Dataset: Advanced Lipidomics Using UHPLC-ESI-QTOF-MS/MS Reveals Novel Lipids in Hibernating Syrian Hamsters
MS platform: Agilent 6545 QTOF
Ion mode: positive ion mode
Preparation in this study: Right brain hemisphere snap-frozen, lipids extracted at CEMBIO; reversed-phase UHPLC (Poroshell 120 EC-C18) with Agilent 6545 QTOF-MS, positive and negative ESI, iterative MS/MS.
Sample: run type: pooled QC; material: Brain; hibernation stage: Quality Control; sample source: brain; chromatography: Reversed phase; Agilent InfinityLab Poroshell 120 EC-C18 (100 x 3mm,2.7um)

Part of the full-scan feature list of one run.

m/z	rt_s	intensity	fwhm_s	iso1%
409.321	156	3.1e3	10	30
478.330	156	2.7e3	4	-
638.280	156	2.4e3	5	-
443.305	156	2.4e3	16	36
560.310	156	2.4e3	4	-
429.289	156	2.3e3	12	28
844.542	156	2.1e3	4	-
626.324	156	1.6e3	4	-
526.291	156	1.5e3	6	-
558.424	156	1.2e3	284	-
603.299	156	1.2e3	5	-
576.280	156	1.1e3	4	-
686.263	156	1.1e3	5	-
540.303	156	9.3e2	5	-
660.261	156	8.8e2	5	-
327.229	156	8.1e2	5	-
415.274	156	7.9e2	16	-
421.360	156	7.7e2	13	-
380.337	157	2.5e3	136	-
624.386	157	1.4e3	5	-
459.379	157	1.4e3	6	-
706.270	157	1.0e3	4	-
622.306	157	8.0e2	5	-
343.263	158	1.3e3	8	38
572.272	158	1.3e3	4	-
550.291	159	2.2e3	4	-
572.371	159	1.6e3	5	55
476.373	159	1.4e3	5	-
361.284	159	1.2e3	4	-
299.271	159	9.5e2	7	-
463.311	159	7.9e2	5	-
325.235	160	7.6e3	4	19
303.231	160	2.5e3	4	-
671.538	160	2.0e3	4	-
341.208	160	2.0e3	5	-
303.251	160	1.5e3	5	-
302.305	161	7.4e3	6	20
502.290	161	7.2e3	5	23
352.321	161	5.9e3	5	21
316.321	161	3.7e3	9	19
638.402	161	2.2e3	5	35
339.289	161	1.9e3	5	-
513.359	161	1.4e3	4	-
313.274	161	1.2e3	5	-
374.303	161	9.4e2	8	-
606.267	161	9.0e2	4	-
319.283	161	8.5e2	9	-
520.238	161	8.0e2	5	-
498.256	162	8.9e3	5	26
368.352	162	5.0e3	6	28
524.272	162	2.8e3	5	28
341.262	162	2.4e3	8	-
436.281	162	2.4e3	5	-
580.260	162	1.9e3	6	-
319.264	162	1.2e3	10	-
336.312	162	1.2e3	6	-
596.233	162	1.0e3	5	-
618.215	162	9.3e2	4	-
686.204	162	8.6e2	4	-
540.245	162	8.6e2	4	-
317.248	163	4.8e3	6	-
430.343	163	4.7e3	4	37
378.312	163	4.1e3	6	32
372.290	163	3.1e3	4	-
526.313	163	1.7e3	8	-
589.327	163	1.5e3	6	57
286.232	163	9.6e2	101	-
150.113	164	2.3e3	204	-
327.232	165	3.6e3	5	27
552.306	165	2.4e3	4	-
344.259	165	1.7e3	4	-
392.283	165	1.1e3	4	-
626.340	166	5.8e3	5	34
583.377	166	5.1e3	7	73
560.311	166	2.7e3	5	-
389.256	166	1.5e3	8	49
586.325	166	1.3e3	5	-
470.385	166	1.2e3	7	-
275.258	166	1.1e3	9	-
504.344	166	1.1e3	5	-
652.334	166	1.1e3	5	-
566.320	166	1.0e3	6	-
648.322	166	1.0e3	5	-
504.308	167	3.4e3	5	25
664.295	167	1.4e3	5	-
409.271	167	1.0e3	4	-
401.353	167	1.0e3	6	-
732.287	167	9.0e2	4	-
324.290	168	4.2e3	5	-
582.340	168	3.5e3	5	-
382.342	168	3.3e3	5	-
596.355	168	2.9e3	5	31
370.271	168	2.6e3	5	-
365.288	168	1.1e3	4	-
435.266	168	9.3e2	44	-
283.272	168	8.9e2	4	-
604.322	168	8.7e2	4	-
333.243	169	3.2e3	5	-
499.410	169	1.2e3	5	-
391.294	169	1.2e3	4	-
